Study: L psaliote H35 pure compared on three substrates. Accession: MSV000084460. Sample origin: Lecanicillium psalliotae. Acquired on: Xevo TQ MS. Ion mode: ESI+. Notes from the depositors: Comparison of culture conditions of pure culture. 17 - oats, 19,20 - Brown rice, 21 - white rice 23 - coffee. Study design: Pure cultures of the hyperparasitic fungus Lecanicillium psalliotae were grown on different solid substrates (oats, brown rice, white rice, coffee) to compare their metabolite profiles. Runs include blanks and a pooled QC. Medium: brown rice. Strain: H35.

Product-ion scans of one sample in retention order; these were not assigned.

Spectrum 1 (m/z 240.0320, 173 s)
major (30-100%): 194.0797; 208.0957
moderate (5-30%): 179.0541; 180.0669; 196.0972; 209.0970; 222.0729; 224.0851; 224.0965; 226.1106
minor (0-5%): 164.0708; 178.0500; 181.0704; 211.0602; 221.0072; 221.0361; 221.9961; 224.0032; 224.0543; 224.1298; 240.0347

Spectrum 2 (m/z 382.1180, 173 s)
major (30-100%): 136.0613; 137.0584; 224.0886; 263.0517; 265.0703; 282.0945; 364.1319; 365.1547
moderate (5-30%): 135.0443; 152.0525; 153.0443; 210.0730; 210.0923; 220.0893; 226.1018; 237.9780; 248.0846; 252.0694; 252.1088; 253.0714; 263.0977; 265.1152; 268.0991; 269.1074; 279.0318; 286.1427; 300.1091; 324.0940; 325.0571; 350.1274; 363.0870; 364.0947; 365.0663; 366.1263; 366.1628; 367.0694

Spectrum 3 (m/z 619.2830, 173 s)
major (30-100%): 502.1662; 503.1831; 519.1957; 601.2380
moderate (5-30%): 140.0692; 193.0851; 235.0582; 248.0903; 253.0679; 310.0918; 328.1023; 374.1243; 392.1294; 427.1729; 445.1755; 477.2092; 520.1972; 591.2440; 602.2371
minor (0-5%): 151.0377; 153.0558; 166.0502; 184.0587; 194.0904; 352.1366; 410.1457; 416.1699; 443.1589; 446.1830; 457.1833; 459.1947; 463.1921; 489.2114; 521.2019; 576.2478; 603.2488

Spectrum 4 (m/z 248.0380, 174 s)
major (30-100%): 140.0706; 166.0489; 166.9814; 173.0752; 201.0773; 202.0790; 210.0100; 211.0187; 219.0865; 229.0653; 230.0707
moderate (5-30%): 108.9733; 124.0459; 141.0763; 148.0351; 163.0137; 164.0728; 167.0299; 168.9630; 173.0865; 188.0248; 203.0798; 206.0420; 206.0813; 207.0269; 208.0032; 208.9988; 210.9917; 221.0879; 222.0736; 230.0996; 231.0647; 232.0402; 232.0930; 234.0652; 248.0395

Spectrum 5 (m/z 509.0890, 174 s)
major (30-100%): 99.0807; 109.0270; 109.0619; 136.0586; 140.0703; 177.0891; 180.0675; 231.0654; 263.1041; 267.1006; 301.1071; 351.0249; 352.1242; 370.1272; 377.1491; 379.1550; 381.1547; 390.1320; 392.1275; 393.1240; 396.1473; 408.1191; 409.1592; 410.1242; 432.1791; 434.1841; 440.1756; 443.0552; 455.1269; 470.1038; 474.1873; 491.1974; 493.1399; 493.2332; 494.0796; 494.1121

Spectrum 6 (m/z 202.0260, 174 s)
major (30-100%): 162.0767; 173.0755; 173.0856; 174.0902; 175.0691; 186.0566; 188.0310
moderate (5-30%): 121.0647; 129.1271; 131.0269; 132.0431; 132.0769; 144.0797; 146.0347; 156.1029; 161.0543; 162.0453; 172.0635; 172.0775; 173.0489; 174.0517; 174.0694; 175.0430; 184.0737; 186.0413; 187.0420; 187.0641; 188.0724; 191.0595

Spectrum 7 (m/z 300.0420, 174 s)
major (30-100%): 198.0495; 214.1066; 239.0684; 258.0886; 282.1293; 284.0883
moderate (5-30%): 161.0603; 166.9803; 175.0421; 186.0868; 217.0892; 218.0030; 218.0863; 225.0513; 226.1519; 227.0650; 235.0732; 238.0777; 240.0830; 253.0892; 255.0952; 258.0721; 261.0351; 263.0536; 271.0635; 281.0438; 282.0470; 282.1058; 283.1082; 284.0631; 285.0459; 285.0664; 285.0800; 286.0922

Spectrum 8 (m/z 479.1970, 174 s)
major (30-100%): 347.1464; 479.1975
moderate (5-30%): 162.0757; 180.0893; 193.0494; 286.1255; 346.0767; 348.1079; 348.1479; 362.1216; 365.1352; 379.1486; 436.2027; 447.1762; 463.1710
minor (0-5%): 124.0412; 135.0441; 138.0566; 154.0852; 166.0527; 225.0807; 319.1498; 334.0892; 347.1101; 349.1498; 363.1227; 363.1442; 418.1815; 436.1803; 437.2022

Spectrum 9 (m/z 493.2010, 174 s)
major (30-100%): 152.0562; 493.1998
moderate (5-30%): 81.0324; 109.0279; 109.0646; 135.0434; 140.0690; 149.0604; 153.0569; 166.0443; 166.0529; 187.1446; 193.0546; 248.0764; 248.0908; 249.0988; 271.1278; 274.1078; 279.1354; 320.1346; 321.1303; 352.1119; 362.0839; 362.1091; 378.1273; 396.1453; 460.1129; 475.1619; 475.1883; 477.2056
minor (0-5%): 136.0652; 253.1064; 322.1045; 328.0778; 339.1074; 443.1810

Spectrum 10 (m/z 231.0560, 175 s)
major (30-100%): 87.0395; 109.0285; 130.0652; 135.0427; 147.0446; 148.0601; 152.0656; 159.0223; 160.0771; 161.0598; 161.0811; 164.0692; 166.0815; 175.0891; 177.0533; 185.0590; 186.0652; 188.0592; 189.0291; 189.0554; 192.0600; 193.0027; 194.0270; 202.0832; 203.0858; 205.0553; 207.0621; 214.0846; 215.0784; 216.0464; 216.0590; 216.0861; 216.1042; 217.0491

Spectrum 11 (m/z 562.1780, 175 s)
major (30-100%): 136.0613; 263.0539; 430.0974; 432.1174; 445.1779; 520.1357; 543.1569
moderate (5-30%): 124.0379; 154.0866; 163.0532; 167.0677; 193.0467; 243.0895; 264.0562; 320.9654; 328.0608; 338.0730; 364.0582; 380.0996; 386.1028; 406.1793; 407.1325; 429.1792; 431.1115; 439.1200; 446.1755; 446.1996; 449.1725; 462.1552; 526.3597; 531.0953; 544.1158; 545.1751; 546.1724; 547.1880; 547.2594

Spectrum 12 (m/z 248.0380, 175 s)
major (30-100%): 140.0678; 162.0764; 166.0484; 192.0666; 201.0754; 206.1039; 207.0250; 208.0152; 220.0929; 221.0446; 222.0816; 230.1040; 232.0988; 234.0607
moderate (5-30%): 149.0440; 160.0459; 163.0806; 173.0827; 175.0761; 176.0844; 177.0447; 182.9678; 192.1012; 202.0724; 202.0856; 203.0392; 203.0921; 205.0546; 205.0876; 206.0676; 206.0863; 217.0477; 219.0798; 229.0664; 230.0862; 232.0578

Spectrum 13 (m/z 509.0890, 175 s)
major (30-100%): 140.0703; 234.0695; 253.0759; 263.1075; 274.1078; 282.0108; 320.1117; 322.1253; 335.0720; 350.0984; 352.1148; 370.1266; 377.1370; 378.1304; 392.1157; 400.9995; 408.1294; 410.1433; 411.1060; 413.0876; 450.0830; 476.2100; 492.1283; 492.1964; 493.1354; 493.1709; 494.1603; 494.2046
moderate (5-30%): 136.0609; 219.0675; 352.2789; 381.1520; 461.1132; 491.2120; 497.0879; 509.0930

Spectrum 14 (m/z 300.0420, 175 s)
major (30-100%): 209.0582; 239.0702; 240.0835; 282.1304; 284.0819; 285.0757
moderate (5-30%): 130.0635; 154.0533; 157.0749; 166.0230; 176.1031; 181.0641; 200.0715; 201.0449; 214.1014; 214.1146; 223.0621; 225.0547; 226.1414; 235.0286; 239.0391; 241.0824; 242.0978; 253.0406; 257.1134; 259.9887; 265.0934; 265.1089; 266.1594; 282.0802; 283.0774; 283.1020; 283.1271; 284.0611; 284.1036; 286.0763

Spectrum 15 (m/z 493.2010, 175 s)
major (30-100%): 152.0565
moderate (5-30%): 74.0227; 109.0668; 136.0625; 140.0696; 153.0590; 166.0507; 184.0654; 185.1631; 188.0339; 231.0580; 248.0919; 271.1132; 274.1066; 279.1377; 280.1399; 281.1444; 288.1249; 315.1131; 320.1288; 321.1255; 322.1146; 330.1038; 352.1169; 362.1492; 363.2032; 379.1106; 401.1791; 414.1625; 475.1105; 475.1456; 475.1768; 475.2072; 476.1965; 477.1993; 478.1122

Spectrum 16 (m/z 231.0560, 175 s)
major (30-100%): 149.0559; 150.0653; 154.0651; 173.0812; 174.0572; 177.0525; 191.0198; 193.0098; 194.0275; 200.0835; 202.0865; 204.0841; 206.0719; 213.0912; 214.0583; 215.0329; 215.0722; 215.0917; 216.0632
moderate (5-30%): 116.0678; 119.0532; 149.0153; 161.0631; 163.0492; 171.0732; 179.0649; 186.0837; 187.0627; 188.0712; 188.1024; 194.0109; 203.0941; 205.0528; 212.0672; 212.0845; 217.0638

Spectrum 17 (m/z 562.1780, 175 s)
major (30-100%): 136.0623; 166.0522; 204.0761; 232.0766; 263.0582; 274.1095; 318.0878; 328.1068; 335.1607; 345.0553; 374.1495; 398.1519; 406.1789; 428.1927; 429.1949; 430.0849; 430.1087; 430.1479; 430.1911; 431.1460; 432.0984; 432.1207; 432.1504; 433.1228; 433.1613; 445.1839; 472.0909; 486.0915; 503.0809; 520.1113; 532.1513; 545.1505; 547.2023; 562.1708
moderate (5-30%): 333.0540; 431.1694

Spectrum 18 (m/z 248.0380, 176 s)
major (30-100%): 136.0615; 140.0706; 162.0755; 166.0494; 168.0215; 192.0655; 206.1052; 220.0905; 221.0374; 221.0471
moderate (5-30%): 83.0478; 115.0741; 121.1489; 140.0632; 141.0721; 149.0515; 150.0552; 152.0543; 164.0577; 176.0750; 178.0798; 184.0600; 188.0551; 189.0181; 190.0930; 192.0487; 193.0458; 201.0726; 205.0950; 207.0602; 210.0311; 218.1057; 219.0216; 230.0938; 234.0582; 234.1154

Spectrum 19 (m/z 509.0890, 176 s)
major (30-100%): 72.0831; 109.0272; 136.0673; 140.0677; 166.0524; 205.0422; 225.9895; 263.0985; 264.1133; 266.0074; 266.1036; 274.1024; 275.0940; 286.1050; 330.1424; 339.2365; 351.0956; 370.1183; 371.0782; 377.1399; 380.1077; 380.1588; 397.1527; 400.1151; 409.1344; 432.1693; 451.1556; 455.0831; 473.1179; 490.1567; 491.1479; 491.2050; 492.1963; 493.1775; 494.1737

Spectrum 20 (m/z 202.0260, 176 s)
major (30-100%): 102.0567; 103.0571; 116.0566; 161.0562; 162.0724; 165.0093; 173.0504; 174.0501; 177.0725; 184.1311; 186.0513; 188.0332; 188.0654; 188.1876
moderate (5-30%): 137.0618; 143.0670; 145.0497; 146.0526; 146.0657; 148.0773; 159.0903; 162.0555; 164.0756; 170.0612; 173.0777; 174.0876; 175.0798; 176.0724; 176.0860; 185.0719; 186.0282; 186.0833

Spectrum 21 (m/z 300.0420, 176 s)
major (30-100%): 240.0880
moderate (5-30%): 207.1005; 225.0705; 241.0929; 268.0796; 272.1136; 282.0750; 282.1347; 284.0627; 284.0903; 285.0775
minor (0-5%): 157.0780; 185.0536; 196.0381; 226.0693; 230.0827; 238.1442; 259.0980; 281.0847; 283.1074

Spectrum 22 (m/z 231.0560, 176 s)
major (30-100%): 202.0862; 212.0863
moderate (5-30%): 135.0388; 155.0802; 162.0612; 164.0666; 170.0610; 178.0486; 182.0826; 184.0382; 184.0748; 185.0617; 187.0418; 189.0540; 190.0902; 191.0338; 191.0648; 192.0712; 193.0116; 200.0741; 200.0908; 203.0827; 203.0915; 204.0967; 205.0514; 205.0746; 205.0883; 214.0969; 215.0615; 215.0789; 216.0805; 216.1053; 217.0651; 217.0894

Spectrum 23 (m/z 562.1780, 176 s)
major (30-100%): 136.0591; 518.1207
moderate (5-30%): 135.0495; 242.0442; 248.0931; 251.0813; 263.0577; 285.0838; 317.1155; 337.1597; 398.1438; 399.1575; 400.1337; 424.1019; 429.1895; 429.2051; 430.0934; 430.1857; 431.1897; 432.1085; 433.1341; 444.1138; 446.1197; 449.1478; 462.1287; 463.1540; 476.1309; 490.1187; 490.1413; 500.1137; 502.1292; 506.0898; 519.1216; 519.1506; 520.2144; 545.1589

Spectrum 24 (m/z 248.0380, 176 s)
major (30-100%): 220.0831
moderate (5-30%): 140.0711; 152.0559; 166.0486; 202.0767; 230.0883; 234.0960
minor (0-5%): 105.0708; 152.0666; 162.0770; 173.0372; 177.0473; 192.0871; 201.0638; 218.1050; 233.0399

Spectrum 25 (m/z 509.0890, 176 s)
major (30-100%): 140.0716; 143.0753; 212.0238; 215.0689; 242.0479; 244.0975; 257.0456; 259.1412; 260.0780; 263.1004; 265.1148; 266.1090; 286.0185; 304.1477; 309.0847; 323.9892; 324.0528; 324.1127; 351.0346; 378.1307; 380.1908; 390.1047; 392.1295; 410.1018; 417.1217; 420.0910; 449.1525; 450.1292; 458.0983; 463.0897; 466.1896; 474.1886; 478.1912; 492.1953; 493.1805; 494.1883

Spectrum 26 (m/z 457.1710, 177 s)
major (30-100%): 140.0705; 328.1029; 345.1299; 416.1906
moderate (5-30%): 109.0277; 136.0603; 141.0738; 152.0556; 153.0554; 193.0495; 202.0841; 220.0942; 228.0843; 234.0766; 248.0900; 260.1102; 262.1309; 266.1018; 326.0868; 329.1058; 346.1191; 346.1395; 359.1657; 383.1608; 398.1792; 412.1648; 417.1932; 430.1722; 439.1718; 441.1889; 457.1757
minor (0-5%): 242.0466; 249.0961; 327.0933; 357.1231; 442.1724

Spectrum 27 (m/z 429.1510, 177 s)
major (30-100%): 272.1070
moderate (5-30%): 135.0446; 146.0268; 238.0531; 254.0958; 273.1099; 292.1182; 329.1990; 395.1270; 413.1365; 413.2218
minor (0-5%): 172.0431; 242.0448; 351.1378; 371.2112; 377.1155; 395.2115; 396.1288; 414.1440

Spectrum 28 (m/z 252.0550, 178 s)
major (30-100%): 202.1435; 212.0848; 220.0813
moderate (5-30%): 118.1238; 147.0470; 147.0833; 149.0558; 152.0557; 159.0661; 163.0648; 165.0553; 170.0388; 170.9112; 173.0990; 181.0533; 184.0350; 185.0747; 186.2392; 191.1097; 192.0978; 193.0474; 194.0814; 206.1014; 206.1195; 210.0165; 212.0310; 221.0840; 224.0587; 224.0897; 226.1027; 230.0874; 233.0935; 234.0933; 238.0126; 238.1417; 242.0466

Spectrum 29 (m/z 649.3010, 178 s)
major (30-100%): 459.1962; 477.2070; 518.1645; 535.1925; 536.1912; 549.2050; 631.2460; 632.2484; 633.2457
moderate (5-30%): 109.0221; 136.0598; 154.0910; 209.0785; 262.1113; 310.1146; 368.0984; 428.1608; 430.0833; 441.1795; 445.1784; 452.1918; 453.1848; 475.1876; 476.1886; 519.1618; 520.1744; 532.1874; 534.2076; 537.1807; 550.2017; 587.2395; 617.2233; 618.2267; 619.2172; 619.2525; 634.2581

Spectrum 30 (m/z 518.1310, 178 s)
major (30-100%): 441.1297; 501.1509
moderate (5-30%): 135.0441; 140.0666; 142.1190; 166.0461; 193.0470; 194.0686; 202.1433; 225.9788; 244.1096; 274.0734; 282.0012; 300.0077; 300.0198; 337.0830; 339.0885; 358.1079; 373.0894; 385.1719; 386.1117; 390.1264; 404.1168; 404.1384; 439.1474; 440.1341; 442.1308; 444.1210; 459.1411; 483.1363; 490.1210; 500.1277; 501.1781; 502.1613; 502.2085; 518.1292
